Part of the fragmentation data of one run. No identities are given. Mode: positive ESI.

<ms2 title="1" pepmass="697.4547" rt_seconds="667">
<mz_array>222.182 225.082 237.127 253.066 286.189 295.195 326.220 327.237 344.229 378.307 407.300 419.288 562.500 576.511 598.483 639.493 640.502 641.504</mz_array>
<intensity_array>8 14 8 10 10 13 7 11 10 12 10 8 14 9 8 100 40 12</intensity_array>
</ms2>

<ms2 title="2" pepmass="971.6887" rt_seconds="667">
<mz_array>221.136 351.185 353.117 423.243 435.043 534.239 542.155 560.332 563.369 597.918 677.543 736.550 761.415 797.642 911.672 968.714 969.717 971.688</mz_array>
<intensity_array>10 13 11 11 10 9 11 11 12 9 10 10 9 10 11 20 9 100</intensity_array>
</ms2>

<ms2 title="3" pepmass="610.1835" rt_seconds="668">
<mz_array>221.086 239.095 240.093 267.002 281.048 285.009 299.060 300.060 303.016 355.070 356.071 357.068 373.082 400.985 401.982 415.034 418.995 419.997</mz_array>
<intensity_array>13 41 12 17 20 55 41 13 14 100 35 16 16 18 12 13 24 13</intensity_array>
</ms2>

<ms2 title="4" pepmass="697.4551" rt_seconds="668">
<mz_array>235.061 253.072 261.185 269.103 323.188 325.204 350.236 426.338 597.479 639.412 639.496 639.777 640.497 640.545 641.500 694.483 695.441 695.726</mz_array>
<intensity_array>14 7 8 7 6 14 7 8 6 7 100 8 25 6 19 6 7 6</intensity_array>
</ms2>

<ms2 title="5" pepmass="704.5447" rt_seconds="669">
<mz_array>190.123 245.119 286.144 304.154 322.166 323.166 350.161 351.171 416.279 434.292 435.295 453.215 462.287 546.413 579.360 580.362 592.416 639.498</mz_array>
<intensity_array>18 14 100 67 98 22 59 16 16 80 22 28 45 15 52 21 17 20</intensity_array>
</ms2>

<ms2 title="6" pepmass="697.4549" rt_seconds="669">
<mz_array>225.075 236.084 239.238 253.070 337.287 350.235 375.229 376.234 406.291 419.292 427.253 575.507 576.501 577.505 597.490 633.078 639.500 640.501</mz_array>
<intensity_array>12 11 12 25 9 15 10 10 13 16 11 28 10 9 13 10 100 41</intensity_array>
</ms2>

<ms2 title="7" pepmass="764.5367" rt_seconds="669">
<mz_array>301.060 359.029 360.028 361.031 417.033 431.088 453.218 480.334 579.358 580.364 599.505 621.480 622.487 639.509 705.500 706.506 719.456 727.470</mz_array>
<intensity_array>8 7 12 8 17 8 14 7 59 29 9 32 16 14 100 62 9 14</intensity_array>
</ms2>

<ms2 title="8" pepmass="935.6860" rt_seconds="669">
<mz_array>225.162 232.144 233.108 434.198 437.149 597.485 705.534 706.546 780.581 807.571 809.609 875.717 877.722 878.728 879.734 932.728 933.660 933.700</mz_array>
<intensity_array>9 8 12 8 10 15 19 11 8 12 8 9 100 98 36 8 12 10</intensity_array>
</ms2>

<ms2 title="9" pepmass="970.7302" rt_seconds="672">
<mz_array>262.175 305.098 341.188 408.159 448.198 460.260 509.293 547.338 579.377 618.440 728.485 731.546 747.478 890.702 911.677 968.615 968.706 970.736</mz_array>
<intensity_array>9 12 9 14 11 9 9 12 10 10 17 11 12 16 10 15 23 100</intensity_array>
</ms2>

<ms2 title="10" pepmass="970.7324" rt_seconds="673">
<mz_array>297.281 325.208 345.151 365.130 369.151 423.233 605.393 669.960 690.438 703.491 798.428 807.569 890.670 903.773 936.598 967.951 968.723 970.731</mz_array>
<intensity_array>16 10 11 9 10 18 12 10 9 11 9 9 13 10 12 9 37 100</intensity_array>
</ms2>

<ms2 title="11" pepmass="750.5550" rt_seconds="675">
<mz_array>299.067 310.224 375.332 392.277 453.216 536.362 579.353 580.356 705.495 706.494 706.808 707.497 711.398 747.464 747.553 748.540 748.572 750.548</mz_array>
<intensity_array>14 14 20 18 28 14 72 36 100 38 19 21 18 24 30 26 36 18</intensity_array>
</ms2>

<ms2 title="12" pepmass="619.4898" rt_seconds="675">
<mz_array>247.204 322.233 323.136 349.293 415.249 437.233 452.424 473.254 505.347 507.362 508.365 538.304 553.412 560.404 581.470 616.278 617.469 619.487</mz_array>
<intensity_array>10 7 7 10 8 8 10 8 16 18 9 15 14 7 6 9 32 100</intensity_array>
</ms2>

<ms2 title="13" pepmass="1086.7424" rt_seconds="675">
<mz_array>194.127 322.227 381.164 383.204 461.189 552.285 587.283 619.304 674.353 747.464 759.551 800.665 1018.571 1025.784 1083.710 1083.773 1084.729 1086.737</mz_array>
<intensity_array>13 11 10 11 9 8 8 11 10 9 8 8 10 14 10 9 17 100</intensity_array>
</ms2>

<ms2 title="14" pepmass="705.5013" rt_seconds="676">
<mz_array>258.145 322.165 327.076 350.167 355.072 434.281 453.221 454.224 462.287 463.286 561.502 562.492 579.360 580.363 581.363 703.533 705.502</mz_array>
<intensity_array>5 7 21 4 4 6 56 17 5 6 5 10 100 45 9 4 72</intensity_array>
</ms2>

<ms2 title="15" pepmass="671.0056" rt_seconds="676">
<mz_array>204.152 281.185 297.277 298.296 322.976 371.229 429.273 447.296 572.468 589.981 614.494 627.472 656.478 667.446 667.558 667.773 668.980 669.099</mz_array>
<intensity_array>50 49 100 33 44 33 37 39 30 35 35 43 38 45 40 33 39 33</intensity_array>
</ms2>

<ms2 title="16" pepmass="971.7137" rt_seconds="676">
<mz_array>297.285 405.221 409.163 421.212 622.437 624.399 633.378 800.415 803.596 814.683 898.799 909.718 911.670 967.122 967.699 968.708 969.724 969.890</mz_array>
<intensity_array>72 49 59 44 44 48 50 44 51 46 47 51 100 56 46 53 75 47</intensity_array>
</ms2>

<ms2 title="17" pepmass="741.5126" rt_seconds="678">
<mz_array>245.231 259.176 263.241 281.050 306.291 335.227 434.284 463.280 464.286 515.321 523.391 563.399 599.502 599.781 600.508 601.518 739.170 739.573</mz_array>
<intensity_array>10 11 12 10 13 10 10 40 15 10 13 13 100 10 34 13 17 15</intensity_array>
</ms2>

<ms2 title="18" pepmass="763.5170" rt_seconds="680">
<mz_array>184.073 185.075 453.217 551.331 552.316 554.369 579.355 607.246 607.378 608.249 664.323 664.466 665.327 666.317 704.342 705.495 706.504 744.522</mz_array>
<intensity_array>43 10 18 15 12 12 55 16 16 27 79 10 11 12 13 100 32 11</intensity_array>
</ms2>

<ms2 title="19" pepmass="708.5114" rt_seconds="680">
<mz_array>439.209 453.218 495.262 496.269 551.330 552.330 553.338 579.359 580.365 581.363 607.393 608.390 609.404 663.453 664.456 687.434 705.500 706.512</mz_array>
<intensity_array>14 26 40 17 100 39 13 37 16 6 88 35 10 19 18 8 14 12</intensity_array>
</ms2>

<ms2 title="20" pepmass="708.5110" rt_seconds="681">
<mz_array>328.086 440.204 453.221 454.227 495.263 496.269 551.327 552.341 579.358 580.362 581.358 607.395 608.392 609.399 663.457 664.459 705.498 706.502</mz_array>
<intensity_array>7 7 24 11 62 23 100 28 29 29 7 86 48 7 41 18 35 11</intensity_array>
</ms2>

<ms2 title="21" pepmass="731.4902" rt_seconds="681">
<mz_array>551.331 552.336 607.383 647.426 648.423 663.460 685.421 686.442 687.439 688.437 691.934 692.409 720.382 721.381 723.378 727.476 728.487 729.489</mz_array>
<intensity_array>13 6 13 10 11 5 4 33 36 8 5 10 11 6 4 32 100 38</intensity_array>
</ms2>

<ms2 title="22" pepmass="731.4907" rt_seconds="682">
<mz_array>551.324 607.392 647.427 686.440 687.442 688.450 720.376 727.480 728.484 729.488</mz_array>
<intensity_array>5 10 5 24 28 11 5 44 100 29</intensity_array>
</ms2>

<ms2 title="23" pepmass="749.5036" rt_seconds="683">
<mz_array>287.271 353.226 453.212 495.260 495.277 496.275 551.324 579.371 580.365 607.384 608.390 663.447 705.502 706.505 745.540 746.526 746.582 747.526</mz_array>
<intensity_array>19 25 38 24 30 31 71 52 31 81 28 22 100 58 22 35 22 38</intensity_array>
</ms2>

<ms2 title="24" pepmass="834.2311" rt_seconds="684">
<mz_array>221.086 225.042 239.094 281.050 285.010 299.062 300.061 301.058 341.024 355.069 356.067 357.068 359.026 360.031 415.037 429.088 430.088 832.519</mz_array>
<intensity_array>9 22 16 22 11 44 15 8 8 100 25 21 18 10 12 10 9 9</intensity_array>
</ms2>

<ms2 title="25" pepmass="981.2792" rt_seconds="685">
<mz_array>221.090 225.043 239.094 281.049 282.054 295.109 299.061 300.061 301.067 341.020 355.067 356.069 359.029 360.024 415.038 417.030 429.089 503.105</mz_array>
<intensity_array>28 35 57 27 17 22 95 29 17 22 82 28 27 23 41 23 100 21</intensity_array>
</ms2>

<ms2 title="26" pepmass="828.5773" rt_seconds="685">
<mz_array>221.081 225.042 239.099 266.999 281.053 285.013 299.062 355.067 356.066 359.029 415.038 418.997 429.089 478.333 489.054 579.364 705.502 707.507</mz_array>
<intensity_array>20 18 20 15 22 15 50 100 32 30 46 19 28 17 21 15 58 13</intensity_array>
</ms2>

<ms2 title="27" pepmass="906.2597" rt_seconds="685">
<mz_array>221.084 225.041 239.095 281.053 299.064 300.064 355.070 357.066 359.028 361.026 415.041 429.088 430.086 489.058 490.060 727.490 903.628 904.623</mz_array>
<intensity_array>28 24 51 40 52 13 100 14 45 14 26 58 27 16 16 22 30 24</intensity_array>
</ms2>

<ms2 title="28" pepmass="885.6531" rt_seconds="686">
<mz_array>175.037 275.085 285.996 301.124 321.100 331.176 351.163 379.214 520.347 576.416 607.262 643.455 650.479 668.485 706.487 728.478 755.482 885.648</mz_array>
<intensity_array>4 4 4 4 3 6 3 4 9 3 4 4 4 4 4 4 4 100</intensity_array>
</ms2>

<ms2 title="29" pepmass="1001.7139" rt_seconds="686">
<mz_array>238.084 355.064 379.150 398.160 456.313 575.425 633.469 639.437 661.455 669.957 733.464 877.713 878.788 940.664 998.700 999.687 999.799 1001.709</mz_array>
<intensity_array>10 19 17 11 10 10 9 11 11 9 10 27 9 11 34 13 12 100</intensity_array>
</ms2>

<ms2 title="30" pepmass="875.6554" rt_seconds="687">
<mz_array>181.099 210.155 217.108 217.189 268.091 297.981 307.132 502.341 519.332 575.505 599.490 705.492 729.497 747.485 763.548 807.564 873.637 875.660</mz_array>
<intensity_array>4 5 9 5 4 4 5 5 7 5 4 5 5 4 4 4 27 100</intensity_array>
</ms2>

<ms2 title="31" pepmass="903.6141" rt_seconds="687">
<mz_array>221.085 225.038 239.092 281.051 321.096 339.103 341.018 355.073 356.070 357.053 359.024 400.987 429.086 430.087 525.303 899.677 900.693 903.605</mz_array>
<intensity_array>43 45 90 30 24 21 49 86 31 21 100 22 78 43 18 19 20 67</intensity_array>
</ms2>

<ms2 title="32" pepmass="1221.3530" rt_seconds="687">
<mz_array>225.048 239.094 281.049 299.059 355.073 356.072 357.070 360.028 371.101 372.100 373.092 429.087 430.088 445.122 446.120 503.108 772.100 949.703</mz_array>
<intensity_array>13 17 15 32 100 34 24 15 62 16 38 43 13 17 13 17 12 12</intensity_array>
</ms2>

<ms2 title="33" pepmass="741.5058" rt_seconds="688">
<mz_array>178.170 261.242 307.262 315.238 379.240 423.287 463.281 464.286 482.385 523.310 599.503 600.510 615.390 685.422 715.536 738.615 739.484 741.504</mz_array>
<intensity_array>2 2 1 3 2 2 22 5 1 2 6 6 4 2 2 2 2 100</intensity_array>
</ms2>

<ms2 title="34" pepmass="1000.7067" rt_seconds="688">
<mz_array>197.079 292.134 297.092 300.061 337.121 355.131 358.083 371.101 377.119 391.280 400.167 433.087 727.470 879.756 939.673 940.681 998.691 1000.708</mz_array>
<intensity_array>8 11 9 7 8 14 12 9 10 8 8 8 9 8 8 12 21 100</intensity_array>
</ms2>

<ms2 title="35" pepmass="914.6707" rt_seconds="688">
<mz_array>209.097 212.113 300.058 311.112 355.065 380.175 408.159 409.163 499.814 705.489 727.485 743.462 746.635 802.560 857.620 859.607 912.663 914.673</mz_array>
<intensity_array>11 9 10 25 13 11 16 12 9 9 11 11 11 9 12 15 16 100</intensity_array>
</ms2>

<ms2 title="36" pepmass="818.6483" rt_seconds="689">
<mz_array>207.134 215.054 496.831 523.402 548.404 550.418 579.351 604.529 660.530 662.531 705.440 705.496 706.515 707.521 708.560 814.531 816.019 818.646</mz_array>
<intensity_array>6 7 7 6 8 9 8 6 9 11 7 21 21 11 8 6 6 100</intensity_array>
</ms2>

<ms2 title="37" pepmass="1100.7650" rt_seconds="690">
<mz_array>313.115 323.145 357.071 395.182 450.211 492.218 655.303 746.490 810.533 815.609 877.736 985.214 1017.661 1018.160 1040.800 1097.816 1098.740 1100.765</mz_array>
<intensity_array>9 5 7 5 6 5 5 6 8 5 5 6 9 6 4 5 16 100</intensity_array>
</ms2>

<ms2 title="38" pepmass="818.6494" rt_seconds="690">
<mz_array>207.142 262.147 392.275 505.401 550.415 579.359 580.365 595.412 662.537 663.533 705.506 706.530 707.524 756.583 764.580 815.538 816.605 818.651</mz_array>
<intensity_array>6 6 9 7 14 6 6 6 21 13 15 47 10 7 6 7 7 100</intensity_array>
</ms2>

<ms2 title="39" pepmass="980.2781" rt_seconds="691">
<mz_array>221.086 225.044 239.093 240.095 281.048 299.059 300.066 355.066 356.078 359.031 361.030 373.080 415.041 429.089 431.087 503.103 504.111 976.703</mz_array>
<intensity_array>58 48 72 26 54 99 32 100 42 81 21 33 24 91 49 61 28 19</intensity_array>
</ms2>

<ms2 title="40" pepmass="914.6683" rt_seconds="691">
<mz_array>212.114 232.125 245.084 272.161 309.097 311.114 312.118 337.169 390.153 408.166 420.986 423.239 496.279 520.283 617.406 727.481 912.653 914.674</mz_array>
<intensity_array>5 6 5 6 11 13 5 6 7 5 5 5 5 5 6 5 18 100</intensity_array>
</ms2>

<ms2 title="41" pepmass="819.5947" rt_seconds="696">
<mz_array>306.127 324.144 421.259 436.263 438.280 504.401 532.413 579.360 662.540 663.527 705.478 706.531 706.641 707.479 707.535 817.591 817.856 819.596</mz_array>
<intensity_array>3 5 4 3 6 8 4 6 16 5 6 11 7 5 5 27 3 100</intensity_array>
</ms2>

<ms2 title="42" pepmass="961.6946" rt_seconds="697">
<mz_array>258.163 267.130 307.265 309.276 311.292 312.107 384.114 519.368 577.540 693.410 727.486 901.728 903.747 903.871 904.741 905.749 960.152 961.708</mz_array>
<intensity_array>6 6 23 38 10 7 6 7 7 8 7 6 100 6 48 12 10 17</intensity_array>
</ms2>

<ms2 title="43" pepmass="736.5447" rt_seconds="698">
<mz_array>219.205 303.234 311.302 327.072 351.173 453.219 467.226 593.356 593.394 594.378 595.467 599.528 615.487 616.500 719.514 720.521 721.532 734.474</mz_array>
<intensity_array>11 11 12 22 11 17 13 13 13 27 14 12 15 11 100 39 16 12</intensity_array>
</ms2>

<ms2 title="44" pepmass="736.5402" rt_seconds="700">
<mz_array>277.211 281.231 337.275 454.277 467.237 579.364 580.374 593.382 594.383 595.379 599.495 615.484 617.507 719.516 720.517 721.533 722.542 734.642</mz_array>
<intensity_array>7 9 7 9 11 22 14 28 8 7 14 7 7 100 32 16 8 8</intensity_array>
</ms2>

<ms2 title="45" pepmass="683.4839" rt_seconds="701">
<mz_array>272.182 282.279 409.767 447.299 495.260 505.339 541.998 552.331 565.399 607.411 615.491 616.509 617.485 621.427 663.455 666.647 667.647 677.453</mz_array>
<intensity_array>32 47 33 50 36 37 44 43 34 62 100 95 36 45 71 55 79 38</intensity_array>
</ms2>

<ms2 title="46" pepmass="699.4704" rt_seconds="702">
<mz_array>239.105 265.253 297.192 348.335 355.070 402.184 433.312 478.330 561.494 576.489 598.489 617.477 641.512 642.515 642.569 696.787 697.622 697.660</mz_array>
<intensity_array>16 13 14 11 19 16 14 11 11 17 11 12 100 39 20 11 15 16</intensity_array>
</ms2>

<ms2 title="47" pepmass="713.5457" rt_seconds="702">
<mz_array>211.122 215.071 313.170 326.314 361.214 379.326 431.291 433.309 433.490 434.295 444.348 606.428 641.487 642.523 645.538 668.397 711.600 713.545</mz_array>
<intensity_array>20 15 17 13 13 13 24 100 17 13 13 15 17 38 20 17 17 33</intensity_array>
</ms2>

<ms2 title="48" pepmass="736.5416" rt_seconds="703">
<mz_array>211.139 251.168 255.136 309.287 375.351 453.213 467.232 506.344 579.354 580.353 593.375 594.373 599.618 680.494 717.487 719.517 720.515 721.530</mz_array>
<intensity_array>7 7 6 9 6 16 12 7 17 8 26 8 7 6 6 100 37 13</intensity_array>
</ms2>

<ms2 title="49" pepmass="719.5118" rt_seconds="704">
<mz_array>173.128 327.079 453.214 468.232 551.335 562.448 579.356 579.526 580.365 593.380 594.379 702.588 705.504 706.501 715.541 717.452 717.555 719.507</mz_array>
<intensity_array>6 7 20 6 7 10 100 6 26 27 12 12 78 20 6 11 9 32</intensity_array>
</ms2>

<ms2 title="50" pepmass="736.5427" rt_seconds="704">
<mz_array>257.222 327.094 329.242 453.223 467.234 522.513 579.355 579.395 581.369 593.373 594.378 595.465 599.512 699.547 719.518 720.525 721.512 734.590</mz_array>
<intensity_array>8 7 10 17 10 7 26 13 8 58 33 12 12 10 100 54 13 11</intensity_array>
</ms2>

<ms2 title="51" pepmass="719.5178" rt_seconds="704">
<mz_array>219.069 327.076 399.288 453.219 475.270 579.357 580.359 593.388 697.432 701.593 703.572 705.498 706.512 716.529 717.018 717.484 717.545 719.516</mz_array>
<intensity_array>13 72 11 60 19 97 37 27 19 23 11 100 49 12 13 11 13 56</intensity_array>
</ms2>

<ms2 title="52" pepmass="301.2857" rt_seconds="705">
<mz_array>240.230 241.236 244.091 260.200 269.263 299.205</mz_array>
<intensity_array>100 14 6 9 6 15</intensity_array>
</ms2>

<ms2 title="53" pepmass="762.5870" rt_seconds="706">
<mz_array>184.074 408.198 494.344 538.335 539.339 579.355 604.453 606.480 607.486 621.482 650.462 651.456 661.518 705.493 707.530 759.551 760.582 762.588</mz_array>
<intensity_array>6 3 6 7 3 3 2 5 4 6 26 9 2 6 3 3 2 100</intensity_array>
</ms2>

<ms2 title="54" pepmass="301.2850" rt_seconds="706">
<mz_array>183.076 197.113 204.173 215.889 238.889 240.230 241.234 261.930 279.900</mz_array>
<intensity_array>14 7 9 8 8 100 11 13 13</intensity_array>
</ms2>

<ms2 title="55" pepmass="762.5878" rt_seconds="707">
<mz_array>184.077 306.133 362.192 380.205 474.318 494.347 502.310 521.323 530.390 539.338 604.458 606.467 621.487 650.458 651.464 652.477 705.497 762.588</mz_array>
<intensity_array>5 3 4 3 4 3 4 3 3 3 5 7 3 26 12 5 5 100</intensity_array>
</ms2>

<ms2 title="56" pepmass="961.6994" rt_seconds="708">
<mz_array>178.090 301.209 307.086 324.226 391.325 526.348 623.495 903.737 903.833 904.744 905.752 906.778 959.808</mz_array>
<intensity_array>5 5 5 4 5 5 11 100 6 66 21 6 4</intensity_array>
</ms2>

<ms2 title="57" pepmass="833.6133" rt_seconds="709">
<mz_array>175.075 203.067 221.084 239.092 267.084 285.098 287.106 360.031 435.315 562.361 720.482 721.510 722.496 723.499 773.584 830.870 831.590 833.614</mz_array>
<intensity_array>3 2 3 5 4 17 3 2 2 2 3 3 3 2 5 2 14 100</intensity_array>
</ms2>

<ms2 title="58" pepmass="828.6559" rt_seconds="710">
<mz_array>209.083 223.099 235.097 249.070 267.086 268.088 283.085 285.096 307.085 307.266 309.277 310.285 382.222 420.008 438.005 555.013 664.574 826.617</mz_array>
<intensity_array>11 26 9 15 74 12 9 100 11 12 30 9 14 12 12 10 11 31</intensity_array>
</ms2>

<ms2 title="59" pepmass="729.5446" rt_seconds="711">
<mz_array>228.083 265.253 269.219 308.197 321.180 375.237 508.130 576.448 585.468 599.116 682.440 708.526 725.815 727.413 727.484 727.586 727.966 729.540</mz_array>
<intensity_array>3 4 3 4 4 3 4 3 3 4 4 3 3 3 50 3 3 100</intensity_array>
</ms2>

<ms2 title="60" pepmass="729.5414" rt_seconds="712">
<mz_array>183.116 207.148 265.251 292.300 348.183 375.351 447.338 449.302 491.279 494.406 507.793 549.489 685.548 686.438 688.391 703.021 727.484 729.540</mz_array>
<intensity_array>3 3 2 4 2 3 2 3 3 3 3 2 3 7 3 3 35 100</intensity_array>
</ms2>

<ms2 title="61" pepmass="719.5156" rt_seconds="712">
<mz_array>256.131 299.059 328.078 378.195 391.010 453.218 467.244 545.359 579.358 580.363 601.528 622.503 705.507 705.547 705.608 717.443 717.625 719.515</mz_array>
<intensity_array>17 19 24 20 22 47 21 19 100 38 20 17 41 21 19 36 20 99</intensity_array>
</ms2>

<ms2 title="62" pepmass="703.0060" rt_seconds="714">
<mz_array>298.286 351.225 355.076 372.099 389.254 413.355 417.156 447.290 506.353 521.240 527.371 562.492 563.376 579.365 655.451 699.559 700.570 703.011</mz_array>
<intensity_array>15 15 38 14 26 14 13 27 13 13 17 27 12 15 22 16 17 100</intensity_array>
</ms2>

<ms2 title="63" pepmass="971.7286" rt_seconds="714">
<mz_array>252.158 336.190 360.114 380.168 454.256 480.036 599.509 743.472 888.577 900.589 903.740 904.736 905.740 908.601 931.686 968.698 969.725 969.794</mz_array>
<intensity_array>16 8 8 12 12 11 10 10 10 9 100 54 34 11 14 11 9 15</intensity_array>
</ms2>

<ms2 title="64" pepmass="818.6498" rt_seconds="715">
<mz_array>306.139 464.264 504.412 548.414 550.404 576.387 594.401 595.409 660.523 662.540 663.535 664.540 705.497 706.524 707.529 708.532 814.552 818.647</mz_array>
<intensity_array>2 2 2 2 4 4 5 2 2 3 2 2 2 23 9 3 2 100</intensity_array>
</ms2>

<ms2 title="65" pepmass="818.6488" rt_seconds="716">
<mz_array>181.117 271.087 418.260 446.263 482.271 532.390 548.394 550.415 594.400 595.390 661.513 662.529 670.107 706.523 707.121 707.527 708.517 818.647</mz_array>
<intensity_array>2 2 5 3 2 2 4 3 7 5 3 4 2 25 2 4 6 100</intensity_array>
</ms2>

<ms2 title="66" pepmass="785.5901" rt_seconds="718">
<mz_array>184.073 185.985 216.071 221.120 255.153 379.324 408.758 496.346 499.334 531.433 597.507 671.458 680.438 739.403 742.504 758.984 783.568 783.882</mz_array>
<intensity_array>100 10 11 13 13 15 11 11 11 12 10 11 11 11 12 12 19 41</intensity_array>
</ms2>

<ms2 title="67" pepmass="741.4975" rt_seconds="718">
<mz_array>199.170 265.059 296.053 305.167 327.086 328.087 353.183 594.374 595.397 599.494 600.512 603.538 705.350 720.522 721.538 723.573 738.704 741.497</mz_array>
<intensity_array>1 1 2 1 2 2 2 2 2 7 3 2 2 4 3 2 2 100</intensity_array>
</ms2>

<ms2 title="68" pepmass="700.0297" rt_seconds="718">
<mz_array>239.236 257.163 297.279 306.279 391.253 399.302 409.383 429.105 456.832 495.360 561.480 562.355 563.376 599.500 603.403 621.416 629.365 686.545</mz_array>
<intensity_array>28 19 100 19 16 14 15 19 14 16 20 14 20 19 27 21 19 15</intensity_array>
</ms2>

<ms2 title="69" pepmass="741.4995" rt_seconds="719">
<mz_array>206.138 273.148 335.179 467.225 575.500 594.373 599.498 600.506 601.510 681.410 687.611 703.502 706.560 720.517 721.527 737.480 739.456 741.495</mz_array>
<intensity_array>2 2 2 2 3 2 6 6 5 2 2 2 2 6 4 2 2 100</intensity_array>
</ms2>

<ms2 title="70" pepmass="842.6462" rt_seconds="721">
<mz_array>191.095 236.023 310.993 334.278 337.148 350.195 371.103 447.287 573.445 606.548 662.486 708.603 730.528 739.439 780.564 840.638 840.695 842.645</mz_array>
<intensity_array>3 3 3 3 3 4 3 6 3 3 3 3 6 3 3 23 5 100</intensity_array>
</ms2>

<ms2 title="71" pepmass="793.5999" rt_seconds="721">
<mz_array>217.197 263.235 320.057 377.068 433.314 494.343 506.342 513.350 514.345 515.373 563.369 586.488 599.498 622.488 641.069 677.434 729.550 793.594</mz_array>
<intensity_array>10 14 13 12 10 9 10 44 18 13 10 11 15 9 11 12 15 100</intensity_array>
</ms2>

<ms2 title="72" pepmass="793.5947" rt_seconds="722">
<mz_array>195.099 236.026 299.306 336.136 476.302 491.374 493.387 513.355 521.334 599.492 600.510 607.467 621.493 635.514 697.425 697.523 789.589 793.590</mz_array>
<intensity_array>8 7 6 6 7 7 11 17 8 9 6 8 10 6 6 6 7 100</intensity_array>
</ms2>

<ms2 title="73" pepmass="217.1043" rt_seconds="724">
<mz_array>171.154 176.103 177.097 185.073 186.098 189.063 201.123 202.124 202.250 217.104</mz_array>
<intensity_array>6 3 5 6 8 7 5 15 11 100</intensity_array>
</ms2>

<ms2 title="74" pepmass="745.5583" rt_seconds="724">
<mz_array>220.207 239.053 439.234 504.239 521.305 575.511 600.507 601.504 602.512 603.529 633.431 634.432 741.490 741.957 742.496 743.452 743.507 745.556</mz_array>
<intensity_array>2 2 3 2 4 3 4 6 2 5 17 9 8 2 22 3 5 100</intensity_array>
</ms2>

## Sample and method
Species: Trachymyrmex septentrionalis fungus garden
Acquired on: maXis
Study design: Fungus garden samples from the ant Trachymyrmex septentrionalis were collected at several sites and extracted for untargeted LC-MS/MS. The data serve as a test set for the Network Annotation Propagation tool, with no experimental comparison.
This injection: method: C18 reversed phase, ESI, maXis Q-TOF; material: fungus garden; extract: dichloromethane/methanol
Data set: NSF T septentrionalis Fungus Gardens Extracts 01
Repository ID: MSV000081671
